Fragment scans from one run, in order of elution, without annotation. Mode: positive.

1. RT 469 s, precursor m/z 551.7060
101.060	24
110.072	21
300.914	21
322.102	140
323.108	999
324.109	37
350.891	77
362.886	40
370.989	30
380.895	23
419.840	29
446.852	30
454.818	20
457.798	19
463.181	26
464.181	148
465.186	68
469.819	27
480.830	72
482.190	260
482.829	21
483.191	90
486.161	35
486.797	32
487.360	32
488.805	24
506.816	252
529.831	25

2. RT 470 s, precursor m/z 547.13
90.977	29
102.091	49
107.967	27
110.071	29
157.083	483
219.053	37
220.934	91
282.903	93
300.912	25
312.950	21
350.891	85
387.092	25
388.843	25
404.967	80
413.264	150
414.270	26
418.766	21
428.853	199
430.870	29
434.854	24
436.840	24
446.860	91
447.820	22
454.826	110
456.807	24
463.177	634
472.821	27
472.959	23
476.809	80
481.187	462
485.161	67
485.356	999
494.818	45
495.813	43
496.816	26
505.477	25

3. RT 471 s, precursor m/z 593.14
72.976	24
91.058	70
202.820	33
239.091	38
288.921	46
321.081	32
355.069	195
365.116	31
369.084	131
387.094	139
427.089	135
463.177	143
479.143	140
483.113	178
501.124	999
502.127	271
547.130	279

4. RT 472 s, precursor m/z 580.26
74.097	16
84.045	21
109.135	13
118.053	13
120.080	30
140.068	999
141.071	22
148.059	16
261.055	14
298.318	15
368.886	20
388.981	83
406.990	53
410.839	17
421.953	14
428.851	310
429.850	63
437.300	16
446.861	285
447.859	71
448.888	16
448.946	19
463.176	29
464.871	80
465.873	14
465.992	31
466.817	62
466.958	250
467.955	25
469.874	17
479.935	16
484.966	51
485.288	18
495.201	83
496.206	16

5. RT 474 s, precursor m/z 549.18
90.977	37
102.091	71
107.967	65
110.071	82
157.083	179
158.086	24
184.169	26
191.029	17
220.934	38
232.927	24
250.939	25
271.887	18
282.901	67
302.194	20
339.099	26
350.889	70
413.263	37
428.850	110
434.838	23
446.862	41
452.841	24
462.834	21
463.176	530
464.180	147
465.191	85
467.807	18
480.832	34
481.117	25
481.187	636
482.190	126
485.160	64
485.357	999
486.154	19
486.358	312
487.360	30
496.816	21

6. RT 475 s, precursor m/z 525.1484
131.001	99
149.012	202
199.027	34
215.022	62
229.037	67
247.048	173
261.063	95
279.074	575
280.077	49
297.086	76
302.089	42
303.074	126
321.084	627
322.088	87
333.084	188
339.095	101
344.100	59
347.100	479
348.103	70
351.095	250
352.097	35
363.095	127
365.110	536
366.114	63
375.092	52
387.093	75
405.105	474
406.108	78
419.120	114
423.116	75
461.131	660
462.135	125
479.141	999
480.145	204
481.152	49
485.357	45

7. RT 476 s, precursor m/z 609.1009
59.936	47
64.005	52
91.058	70
92.120	55
107.967	56
146.822	54
196.083	222
219.053	119
222.096	94
239.093	245
240.108	999
241.112	766
279.074	75
291.293	58
299.060	106
311.939	66
321.087	65
345.015	130
355.069	544
363.027	67
365.113	82
373.079	84
405.107	97
431.052	229
463.177	252
471.045	66
479.142	323
488.798	63
489.056	281
490.064	88
507.065	225
563.091	247
564.112	102

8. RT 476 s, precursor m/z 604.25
81.884	18
92.046	48
107.967	62
196.082	75
220.082	137
222.098	24
238.092	999
239.095	90
240.108	846
336.031	16
347.686	17
350.890	21
387.977	27
404.973	18
428.853	21

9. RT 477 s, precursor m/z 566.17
90.977	18
92.046	35
107.967	26
136.061	38
220.935	31
238.031	32
282.904	29
300.916	23
350.890	55
410.834	16
428.851	251
429.851	25
430.852	31
446.865	135
447.861	19
448.861	33
450.844	26
451.860	20
452.834	23
463.178	82
481.187	999
482.191	235
496.820	26

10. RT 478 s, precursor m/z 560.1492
107.967	136
107.978	27
111.045	32
131.001	57
149.012	102
220.933	39
247.048	65
261.064	67
279.075	392
280.078	34
281.333	31
288.921	69
303.075	46
321.084	481
327.920	34
333.084	41
339.096	56
347.100	593
351.096	35
363.095	107
365.110	522
366.116	45
387.093	36
388.128	50
405.105	522
406.109	116
417.933	58
423.119	42
447.825	33
458.863	36
461.133	165
469.932	33
479.142	999
480.144	218
542.139	278
543.141	40

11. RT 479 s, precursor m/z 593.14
74.071	59
82.085	57
91.057	102
92.040	212
285.008	140
288.921	74
355.068	285
369.082	76
463.178	75
479.137	87
483.111	119
501.123	999
502.129	86
502.807	69
503.134	118
506.815	86
528.765	85
547.125	278

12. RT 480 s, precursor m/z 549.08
72.081	14
88.943	12
90.977	57
92.038	13
102.091	68
107.967	26
110.071	81
125.051	16
136.061	106
157.083	252
159.058	17
220.934	61
232.928	21
282.904	73
286.279	17
342.997	15
350.891	58
380.895	21
401.832	14
404.969	58
413.264	63
414.268	19
426.827	18
428.849	92
452.837	24
463.177	310
464.179	80
465.192	422
481.187	350
482.191	68
485.159	59
485.357	999
486.360	316
487.363	77

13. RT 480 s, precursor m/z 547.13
72.082	12
90.977	47
102.092	25
107.967	22
110.072	61
157.083	346
170.155	12
219.053	46
220.933	26
282.905	49
300.917	22
321.085	13
350.892	73
365.106	18
404.967	135
410.838	18
413.261	104
414.272	22
426.830	19
428.850	101
430.873	14
446.861	29
454.827	82
456.804	15
461.828	13
463.178	186
472.829	21
472.956	59
476.807	59
478.805	29
479.834	16
481.185	103
485.356	999
494.817	66

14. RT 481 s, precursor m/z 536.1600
91.057	61
92.047	61
107.967	215
136.062	68
157.083	84
167.055	237
232.928	46
239.094	72
299.060	999
300.060	244
303.005	299
321.016	279
321.085	60
344.976	94
359.025	59
363.096	69
374.905	51
383.849	45
384.961	88
391.982	48
404.969	231
415.034	167
416.036	73
421.836	52
421.957	248
439.963	48
447.818	43
450.815	74
462.821	51
467.806	64
470.950	57
478.803	57
482.308	70
495.135	189
495.797	196
496.807	49

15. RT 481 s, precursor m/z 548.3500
60.020	12
90.977	27
92.046	26
102.091	70
107.967	15
110.071	52
136.061	23
157.083	305
158.086	22
220.934	15
232.037	12
232.927	15
250.939	12
261.779	15
282.904	53
300.914	16
302.196	20
321.692	13
338.004	14
350.891	57
404.967	75
413.263	76
414.269	16
428.850	72
446.860	20
452.843	16
454.827	58
461.832	20
463.176	302
464.181	56
465.192	331
481.189	250
482.193	26
485.159	62
485.356	999
486.359	325

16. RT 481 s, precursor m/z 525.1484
107.967	43
131.001	93
149.012	194
215.022	59
229.037	69
247.048	150
261.063	115
279.074	486
297.084	43
302.090	45
303.074	185
321.084	803
322.087	68
333.084	198
335.099	48
339.096	89
344.102	63
347.100	429
348.102	79
351.095	196
363.095	326
365.111	469
366.114	81
375.093	39
387.096	78
405.105	469
406.109	85
419.119	100
423.117	63
461.131	587
462.135	105
479.142	999
480.145	200
481.156	303
485.357	108
486.358	55

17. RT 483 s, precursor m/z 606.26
92.040	41
107.967	85
111.044	22
155.069	30
159.021	20
196.082	76
220.935	28
238.092	146
239.096	64
240.108	999
241.111	95
257.059	22
261.054	36
282.901	22
288.921	22
307.095	28
349.104	21
350.891	194
367.115	27
367.881	24
391.117	28
432.975	20
461.821	24
480.839	36
484.798	24
486.918	32
496.791	26
497.790	20
514.916	212
515.923	22
522.787	26
524.781	26
541.773	40
548.783	27
566.795	119
584.809	23

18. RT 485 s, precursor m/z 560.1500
69.955	34
90.977	51
92.046	76
107.967	161
137.933	40
149.012	49
220.934	62
247.049	76
279.075	324
288.921	172
297.085	73
303.075	170
321.085	473
332.211	56
333.086	56
347.099	509
351.097	49
365.110	569
366.112	58
385.962	150
399.922	65
405.105	668
406.111	84
417.933	162
423.113	77
427.045	42
444.841	39
461.133	98
464.837	41
469.936	63
479.142	999
480.144	208
516.824	68
542.136	171
543.136	47
552.341	52

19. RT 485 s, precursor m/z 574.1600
68.031	45
92.046	107
107.967	124
157.083	60
220.934	69
232.927	359
250.937	88
279.073	294
303.074	70
321.084	375
344.873	67
347.100	389
350.893	73
353.054	62
362.885	298
365.111	353
380.895	226
405.103	343
406.106	79
479.141	999
480.142	101
488.807	75
506.820	431
542.135	374

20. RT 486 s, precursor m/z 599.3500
59.942	41
92.046	119
102.092	175
107.967	55
134.172	42
140.067	63
165.857	47
175.071	50
194.009	41
362.885	62
463.175	289
485.357	999
485.811	54
486.362	275
534.785	48
554.784	60

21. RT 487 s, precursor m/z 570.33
90.977	69
107.967	76
157.083	85
220.933	182
282.902	85
288.921	351
300.913	63
350.891	999
370.991	64
392.973	58
416.844	67
418.878	173
426.825	70
434.852	54
443.817	98
444.839	104
444.925	56
451.846	68
459.803	95
460.806	93
461.832	492
462.934	84
464.931	66
479.845	70
480.952	76
484.801	338
485.357	266
486.357	86
488.805	94
494.819	169
495.809	67
496.821	55
502.805	106
506.817	489
507.336	285
530.800	65

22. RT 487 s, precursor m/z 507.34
157.083	139
220.932	99
232.927	107
236.044	130
258.025	99
305.107	415
370.876	124
383.968	112
389.127	430
392.858	375
398.829	108
400.847	153
407.828	97
414.836	111
416.835	291
421.962	245
425.828	126
428.853	999
429.848	125
430.846	350
433.839	103
438.845	98
442.332	765
443.335	379
444.835	133
446.863	923
447.862	108
448.861	148
456.861	254
463.162	340
464.873	122
466.843	308
467.789	296
484.857	239
490.851	423
507.338	515

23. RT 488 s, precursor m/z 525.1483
131.001	113
149.012	206
215.022	73
229.037	70
247.048	140
261.063	104
279.074	523
280.077	50
297.086	68
303.073	194
321.084	668
322.088	59
333.084	189
339.096	87
344.099	56
347.100	425
348.103	79
351.095	217
363.094	114
365.110	533
366.113	85
375.094	41
387.093	76
405.105	490
406.108	84
419.121	106
423.115	50
441.332	61
461.131	611
462.134	133
463.313	47
479.141	999
480.144	222
485.358	103
486.359	39
525.148	48

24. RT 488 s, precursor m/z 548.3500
90.977	46
102.091	59
107.967	16
110.071	45
157.083	146
219.051	12
220.933	22
282.904	22
300.914	18
302.193	22
350.890	38
404.848	12
404.966	64
413.264	62
414.270	13
416.842	19
428.850	51
446.864	16
454.823	22
459.798	12
461.825	14
463.178	175
463.315	14
464.181	17
466.833	12
470.846	12
480.837	14
481.187	193
482.196	14
485.158	19
485.356	999
486.361	358

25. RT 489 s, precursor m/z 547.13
90.977	23
102.091	54
107.967	21
110.071	26
157.083	347
220.934	23
250.973	15
282.904	64
289.976	15
300.915	19
342.995	16
350.891	85
404.967	153
413.263	162
414.267	23
426.828	20
428.849	107
433.836	22
436.803	15
442.818	15
446.860	15
447.836	16
454.826	85
455.818	23
461.828	23
463.176	201
466.945	17
472.834	24
472.956	33
476.811	52
477.811	17
481.187	63
485.286	32
485.356	999
494.814	23
496.808	27

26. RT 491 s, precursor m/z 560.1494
64.017	50
67.091	50
87.888	62
107.966	110
144.948	50
152.910	51
155.070	69
157.082	59
250.937	69
279.073	513
288.921	251
321.084	458
322.090	68
333.089	78
347.100	609
348.101	96
351.096	58
362.885	66
365.110	628
366.115	88
374.193	61
385.964	225
387.094	64
405.104	562
417.933	83
423.115	58
425.826	80
461.129	88
479.142	999
480.147	132
517.826	78
542.139	321

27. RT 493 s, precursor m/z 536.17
79.009	52
107.967	274
110.071	56
157.083	229
167.055	380
201.105	46
236.044	64
239.094	70
281.054	58
299.060	999
300.060	110
302.975	65
303.004	510
321.016	410
338.005	67
344.975	52
359.025	99
384.956	76
402.970	70
404.968	420
408.085	87
409.085	71
415.034	192
421.959	366
426.387	55
439.969	73
449.951	105
454.810	76

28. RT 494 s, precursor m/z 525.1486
131.001	118
149.012	176
199.027	31
215.022	45
229.037	71
247.048	172
261.063	94
279.074	531
280.076	56
297.088	45
302.090	34
303.073	163
321.084	670
322.088	77
333.084	214
334.088	30
335.101	45
339.094	82
347.100	493
348.102	83
351.094	251
352.098	35
363.094	92
365.110	565
366.114	98
375.093	39
387.094	79
405.105	475
406.108	76
419.121	104
423.115	70
461.131	601
462.134	127
479.141	999
480.145	213
525.148	32

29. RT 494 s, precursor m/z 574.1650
107.967	27
131.001	39
149.012	64
229.037	39
247.047	57
261.064	73
279.074	313
280.077	36
297.084	33
302.090	39
303.074	67
321.084	327
322.088	41
333.084	74
339.094	44
344.101	24
347.100	397
348.104	59
351.095	55
362.883	43
363.093	56
365.110	437
366.114	77
380.895	17
387.094	65
388.126	34
405.105	520
406.108	118
419.121	30
423.116	75
461.132	140
479.141	999
480.144	220
506.816	55
542.137	330
543.141	79

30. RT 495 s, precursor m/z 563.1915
157.083	10
191.028	10
267.081	10
321.014	11
404.851	27
404.965	57
463.177	339
464.179	54
471.817	28
485.156	44
495.202	999
496.206	226
526.910	11

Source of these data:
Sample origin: Nostoc punctiforme
Instrument: Q Exactive
Preparation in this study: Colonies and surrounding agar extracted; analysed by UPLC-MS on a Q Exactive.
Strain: ATCC 29133 (PCC 73102)
Genotype: wild type
Extract: colony and surrounding agar
Dataset: Nostoc punctiforme ATCC 29133
